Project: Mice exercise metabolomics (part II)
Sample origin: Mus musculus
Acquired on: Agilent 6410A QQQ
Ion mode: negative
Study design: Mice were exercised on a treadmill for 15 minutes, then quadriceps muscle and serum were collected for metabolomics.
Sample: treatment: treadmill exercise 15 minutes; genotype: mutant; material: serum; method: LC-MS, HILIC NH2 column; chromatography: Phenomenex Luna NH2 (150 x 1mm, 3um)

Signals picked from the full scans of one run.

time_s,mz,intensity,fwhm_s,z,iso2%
113,746.508,3.7e3,10,1,-
113,410.328,2.8e3,12,-,-
113,774.539,2.5e3,13,-,-
113,390.293,1.7e3,11,-,-
113,763.545,1.6e3,8,-,-
113,585.347,1.3e3,17,-,-
113,794.951,1.0e3,18,-,-
113,541.362,1.0e3,6,-,-
114,871.590,3.3e3,7,-,-
114,418.324,2.5e3,13,-,-
114,461.289,2.2e3,6,-,-
114,393.277,2.0e3,9,-,-
114,770.533,1.9e3,12,-,-
114,740.505,1.4e3,14,1,-
114,772.533,1.3e3,11,-,-
114,899.499,1.1e3,33,-,-
114,798.547,9.8e2,9,-,-
115,487.287,2.2e3,18,-,-
115,421.145,1.5e3,11,-,-
115,719.470,1.1e3,19,-,-
115,287.162,1.1e3,5,-,-
115,661.495,8.3e2,12,-,-
116,823.575,1.2e3,18,-,-
116,581.361,1.1e3,15,-,-
116,582.512,8.2e2,8,-,-
117,824.567,2.9e3,13,1,-
117,775.567,1.4e3,11,-,-
118,765.558,3.3e3,16,-,-
118,761.581,3.1e3,14,-,-
118,854.576,2.8e3,12,1,75
118,814.548,2.6e3,16,1,-
118,762.555,2.4e3,11,-,-
118,778.561,2.4e3,13,1,79
118,597.528,1.9e3,8,-,-
118,461.296,1.9e3,14,-,-
118,776.558,1.6e3,12,-,-
118,744.555,1.6e3,16,-,-
118,586.498,1.5e3,16,-,-
118,800.551,1.1e3,13,-,-
118,605.491,1.0e3,14,-,-
119,764.545,3.8e3,13,-,-
119,622.543,3.8e3,15,-,-
119,629.499,3.3e3,14,1,44
119,334.312,3.2e3,7,1,-
119,767.538,2.6e3,25,-,-
119,876.586,2.4e3,12,1,-
119,729.563,2.4e3,14,1,29
119,694.635,2.3e3,18,1,-
119,770.545,2.2e3,11,-,-
119,802.567,2.2e3,16,1,-
119,723.518,2.1e3,12,1,-
119,812.536,2.0e3,15,1,-
119,776.568,1.9e3,9,-,-
119,529.462,1.8e3,8,-,-
119,253.217,1.7e3,8,-,-
119,745.484,1.6e3,10,-,-
119,771.534,1.4e3,19,-,-
119,639.533,1.4e3,15,-,-
119,665.536,1.4e3,14,-,-
119,614.526,1.4e3,15,-,-
119,644.596,1.3e3,15,-,-
119,777.551,1.3e3,9,-,-
119,309.281,1.2e3,8,-,-
119,310.226,1.2e3,7,-,-
119,368.317,1.1e3,27,-,-
119,773.532,1.1e3,13,-,-
119,711.538,1.0e3,8,-,-
119,445.365,1.0e3,16,-,-
119,721.486,1.0e3,11,-,-
119,616.516,8.8e2,15,-,-
119,199.169,8.8e2,13,-,-
119,365.363,8.7e2,7,-,-
119,810.543,8.4e2,10,-,-
120,704.586,3.6e3,12,1,-
120,826.674,3.2e3,11,1,28
120,623.540,2.7e3,12,-,-
120,309.224,2.6e3,8,-,-
120,685.590,2.6e3,18,1,-
120,426.357,2.5e3,16,-,-
120,788.539,2.5e3,16,-,-
120,832.596,2.4e3,11,-,-
120,649.504,2.3e3,12,1,-
120,352.321,2.3e3,10,-,-
120,873.692,2.1e3,10,-,-
120,562.523,2.1e3,16,1,-
120,798.638,1.7e3,9,1,36
120,638.571,1.7e3,14,-,-
120,227.202,1.6e3,12,-,-
120,830.584,1.5e3,14,1,-
120,692.624,1.5e3,15,1,-
120,671.482,1.3e3,14,-,-
120,620.597,1.1e3,16,-,-
120,637.513,1.1e3,11,-,-
120,668.573,1.1e3,15,-,-
120,667.549,1.1e3,10,-,-
120,663.525,1.0e3,11,-,-
120,750.518,9.7e2,13,-,-
120,756.558,8.9e2,11,-,-
120,263.119,8.8e2,11,-,-
120,752.497,8.7e2,10,-,-
120,595.534,8.4e2,11,-,-
121,389.291,3.8e3,12,-,-
121,536.506,2.5e3,17,1,-
121,599.506,2.4e3,16,-,-
121,648.630,2.2e3,15,1,-
121,673.491,2.0e3,14,-,-
121,143.107,1.7e3,11,-,-
121,810.680,1.5e3,13,-,-
121,474.229,1.4e3,15,-,-
121,758.570,1.3e3,15,1,-
121,634.614,1.1e3,8,-,-
121,303.231,1.1e3,10,-,-
121,658.564,1.1e3,15,-,-
121,351.310,1.1e3,11,-,-
121,550.523,9.6e2,14,-,-
121,644.506,9.5e2,15,-,-
121,732.548,9.1e2,13,-,-
121,812.658,8.4e2,6,-,-
121,642.555,8.4e2,6,-,-
122,193.070,3.9e3,7,-,-
122,598.503,3.5e3,18,-,-
122,834.580,3.1e3,10,1,-
122,656.568,3.0e3,12,-,-
122,670.587,2.4e3,13,1,44
122,253.093,2.4e3,8,-,-
122,415.304,2.0e3,20,-,-
122,751.467,1.9e3,11,-,-
122,697.498,1.3e3,15,1,-
122,710.641,8.8e2,13,-,-
122,860.603,8.0e2,6,-,-
123,352.325,2.7e3,10,-,-
123,808.659,1.4e3,6,-,-
123,908.604,9.8e2,8,-,-
124,366.329,1.1e3,10,-,-
125,602.315,2.2e3,5,-,-
125,418.331,1.9e3,5,-,-
125,574.488,1.7e3,6,-,-
125,308.304,1.7e3,5,-,-
125,154.955,1.5e3,5,-,-
125,634.620,8.9e2,8,-,-
126,428.348,1.2e3,7,-,-
128,119.031,1.1e3,5,-,-
128,263.117,9.8e2,12,-,-
131,239.061,2.4e3,19,-,-
131,352.321,1.7e3,14,-,-
131,708.647,1.5e3,11,-,-
131,123.012,1.2e3,10,-,-
132,223.029,2.0e3,22,-,-
132,197.808,1.9e3,20,-,-
132,279.232,1.6e3,13,-,-
132,195.811,1.4e3,22,-,-
132,199.804,8.9e2,12,-,-
132,287.161,8.4e2,14,-,-
133,227.203,1.4e3,10,-,-
135,172.958,2.0e3,17,-,-
135,410.323,1.2e3,9,-,-
135,852.560,1.0e3,18,-,-
135,352.857,8.2e2,11,-,-
136,446.190,2.5e3,16,-,-
136,313.082,1.4e3,11,-,-
136,284.268,1.1e3,14,-,-
136,388.816,1.0e3,8,-,-
137,122.044,9.9e2,11,-,-
137,171.102,9.1e2,16,-,-
138,165.041,1.8e3,11,-,-
138,675.509,9.3e2,13,-,-
138,241.087,9.0e2,6,-,-
139,354.853,1.0e3,22,-,-
139,423.144,9.4e2,15,-,-
139,655.528,8.9e2,10,-,-
140,386.819,8.5e2,15,-,-
141,421.146,1.7e3,26,-,-
141,602.303,1.1e3,8,-,-
141,261.057,9.4e2,20,-,-
142,437.287,8.6e2,8,-,-
144,393.274,1.1e3,16,-,-
145,817.547,3.6e3,16,-,-
145,171.138,2.3e3,30,-,-
145,211.134,1.8e3,9,-,-
145,824.549,1.3e3,20,-,-
145,144.064,1.1e3,8,-,-
145,680.586,9.1e2,9,-,-
146,247.041,2.4e3,20,-,-
146,129.092,1.5e3,22,-,-
146,199.169,1.3e3,25,-,-
146,1033.988,1.2e3,29,1,-
146,855.978,1.2e3,20,-,-
146,263.047,9.3e2,14,-,-
146,683.585,8.9e2,10,-,-
147,143.108,3.0e3,28,-,-
147,134.895,1.6e3,12,-,-
147,284.265,1.1e3,8,-,-
147,393.278,1.1e3,7,-,-
147,984.000,9.7e2,15,-,-
147,404.292,8.6e2,18,-,-
148,115.077,2.3e3,22,-,-
148,124.006,9.8e2,9,-,-
148,390.824,9.7e2,7,-,-
148,271.160,8.1e2,12,-,-
149,372.303,3.0e3,22,-,-
149,487.380,2.1e3,8,1,-
149,236.178,1.8e3,6,-,-
149,374.299,1.2e3,19,-,-
149,271.155,1.1e3,7,-,-
150,826.551,3.4e3,6,1,-
150,233.155,2.1e3,4,-,-
150,823.580,1.5e3,7,-,-
150,629.491,1.2e3,17,-,-
150,653.525,1.0e3,13,-,-
151,480.310,3.9e3,5,1,-
151,878.596,3.4e3,6,1,73
151,824.565,3.3e3,5,1,-
151,584.363,2.4e3,4,-,-
151,552.317,2.4e3,5,-,-
151,264.161,2.3e3,5,-,-
151,854.579,2.1e3,5,1,-
151,810.677,2.0e3,4,-,-
151,409.236,1.7e3,5,-,-
151,560.333,1.3e3,5,-,-
151,241.084,1.2e3,10,-,-
151,508.341,1.1e3,5,-,-
151,253.214,1.1e3,5,-,-
151,877.596,1.0e3,5,-,-
151,630.340,9.6e2,5,-,-
152,737.537,2.6e3,6,-,-
152,528.294,1.3e3,5,-,-
152,756.559,1.0e3,6,-,-
152,694.955,8.3e2,11,-,-
153,277.059,1.1e3,31,-,-
154,800.558,3.1e3,8,1,-
155,753.547,2.2e3,8,-,-
155,329.245,1.1e3,11,-,-
155,644.960,8.6e2,6,-,-
156,758.517,3.0e3,5,-,-
156,732.499,2.4e3,6,1,-
156,848.509,2.1e3,10,-,-
156,735.491,2.0e3,5,-,-
156,328.235,1.9e3,5,-,-
156,712.507,1.4e3,5,-,-
157,703.538,1.3e3,8,1,-
157,134.049,9.1e2,9,-,-
157,277.063,9.1e2,13,-,-
158,690.508,1.4e3,6,1,-
158,688.499,1.2e3,7,-,-
158,672.498,9.2e2,7,-,-
161,869.584,1.0e3,10,-,-
161,544.965,9.0e2,8,-,-
164,626.349,1.0e3,20,-,-
165,804.550,1.2e3,5,-,-
166,794.950,1.2e3,51,-,-
167,653.469,2.3e3,9,1,32
167,256.237,1.9e3,80,-,-
167,263.116,1.3e3,11,-,-
167,698.505,9.7e2,15,-,-
167,744.954,9.7e2,18,-,-
167,498.932,9.1e2,6,-,-
168,112.053,2.9e3,21,-,-
168,848.528,1.3e3,6,-,-
168,209.070,1.1e3,10,-,-
168,697.491,1.1e3,11,-,-
168,534.263,8.1e2,6,-,-
169,172.959,2.9e3,73,-,-
169,669.460,2.8e3,9,1,18
169,154.948,1.8e3,58,-,-
169,227.202,1.5e3,34,-,-
169,893.653,1.4e3,10,1,-
169,849.554,9.9e2,7,-,-
169,846.564,8.7e2,17,-,-
170,765.586,3.3e3,4,-,-
170,709.558,2.5e3,10,1,-
170,235.182,2.4e3,21,-,-
170,694.957,1.5e3,34,-,-
170,804.563,1.4e3,12,-,-
170,862.593,1.4e3,12,-,-
170,752.571,1.4e3,10,1,49
170,739.568,1.4e3,8,-,-
170,745.544,1.4e3,10,-,-
170,241.218,1.2e3,41,-,-
170,870.554,9.0e2,14,-,-
171,779.601,3.7e3,10,1,30
171,787.533,2.6e3,14,-,-
171,868.544,2.6e3,4,-,-
171,208.072,2.1e3,21,-,-
171,861.579,1.9e3,8,-,-
171,701.520,1.9e3,7,-,-
171,815.569,1.7e3,13,-,-
171,752.566,1.6e3,10,1,43
171,699.500,1.6e3,9,-,-
171,675.490,1.2e3,10,1,-
171,863.583,1.2e3,5,-,-
171,735.560,8.5e2,9,-,-
172,818.542,3.6e3,5,-,-
172,489.278,3.2e3,9,1,-
172,823.574,1.8e3,8,1,-
172,844.566,1.6e3,20,-,-
172,263.050,1.4e3,28,-,-
172,759.554,1.2e3,12,-,-
172,695.541,1.2e3,12,1,-
172,805.590,1.1e3,7,-,-
172,828.599,9.3e2,8,-,-
173,261.058,1.7e3,59,-,-
173,644.960,1.4e3,30,-,-
173,727.544,1.2e3,5,-,-
173,829.590,8.6e2,4,-,-
175,795.531,3.9e3,15,1,-
175,802.574,1.3e3,18,-,-
175,199.170,1.2e3,98,-,-
175,845.569,1.1e3,5,-,-
175,225.086,9.9e2,14,-,-
175,681.529,9.4e2,12,-,-
176,783.560,2.3e3,8,1,-
176,594.964,1.3e3,28,-,-
176,477.292,1.3e3,12,-,-
176,799.562,1.2e3,6,-,-
177,163.062,1.4e3,42,-,-
177,286.105,8.3e2,27,-,-
178,287.161,2.4e3,32,1,-
178,538.268,1.6e3,8,-,-
178,213.125,1.1e3,36,-,-
178,134.073,1.0e3,18,-,-
179,582.237,3.3e3,8,1,47
179,327.235,1.9e3,12,1,-
179,231.046,1.1e3,26,-,-
180,865.571,2.2e3,30,-,-
180,801.574,1.5e3,20,-,-
180,867.563,1.5e3,29,-,-
180,598.212,1.2e3,8,1,63
180,460.284,1.1e3,9,-,-
180,480.970,9.8e2,19,-,-
180,409.270,8.1e2,11,-,-
181,335.228,3.8e3,7,1,-
181,797.542,2.7e3,15,1,-
181,799.554,1.6e3,9,1,-
181,715.497,1.4e3,10,-,-
181,213.128,1.0e3,8,-,-
181,876.617,8.4e2,7,1,-
182,395.256,2.4e3,5,-,-
182,886.608,2.2e3,11,1,-
182,862.610,2.0e3,10,1,-
182,439.275,1.2e3,7,-,-
183,351.222,3.1e3,8,-,-
183,229.050,2.8e3,27,-,-
183,544.967,1.2e3,41,-,-
183,723.525,1.1e3,5,-,-
183,716.511,9.9e2,11,1,-
184,777.558,2.1e3,15,-,-
184,479.189,9.0e2,8,-,-
184,831.500,8.7e2,6,-,-
185,834.572,1.4e3,10,1,-
185,494.971,1.2e3,25,-,-
186,761.536,3.7e3,12,-,-
186,823.452,8.3e2,8,-,-
187,906.635,2.6e3,10,1,33
187,425.257,2.0e3,8,1,-
187,743.495,1.5e3,8,-,-
187,892.622,1.3e3,15,-,-
187,759.521,1.1e3,13,-,-
188,733.503,1.9e3,8,1,-
188,867.548,1.0e3,8,-,-
188,707.481,8.2e2,14,-,-
189,249.036,2.6e3,28,-,-
189,263.117,2.2e3,29,-,-
189,795.540,1.6e3,19,1,-
189,904.619,1.2e3,10,1,-
189,380.977,1.0e3,38,-,-
189,430.974,1.0e3,16,-,-
189,744.511,8.1e2,8,-,-
190,878.604,2.2e3,10,1,28
190,462.300,1.1e3,15,-,-
190,808.543,9.8e2,7,-,-
190,1041.705,8.3e2,5,-,-
191,537.250,2.1e3,10,-,-
191,395.390,1.3e3,12,-,-
191,180.990,1.3e3,43,-,-
191,455.271,8.1e2,14,-,-
192,411.244,2.2e3,11,-,-
192,444.971,1.2e3,23,-,-
192,363.222,9.8e2,8,-,-
192,199.038,9.1e2,28,-,-
192,738.513,8.6e2,24,-,-
192,450.263,8.6e2,14,-,-
193,397.226,2.9e3,9,1,-
193,208.072,2.1e3,104,-,-
193,195.811,1.8e3,30,-,-
193,349.206,1.7e3,9,-,-
193,693.470,1.6e3,9,1,-
193,441.254,1.4e3,8,-,-
193,850.567,1.3e3,11,1,-
194,789.532,2.1e3,19,-,-
194,523.234,1.5e3,7,-,-
194,485.278,8.9e2,9,1,46
195,141.017,1.8e3,85,-,-
195,230.987,1.7e3,34,-,-
195,383.354,1.5e3,9,-,-
195,583.269,1.0e3,8,-,-
195,263.055,8.8e2,15,-,-
196,134.895,2.3e3,25,-,-
196,280.045,1.6e3,32,-,-
196,818.571,1.6e3,19,-,-
196,199.806,1.4e3,15,-,-
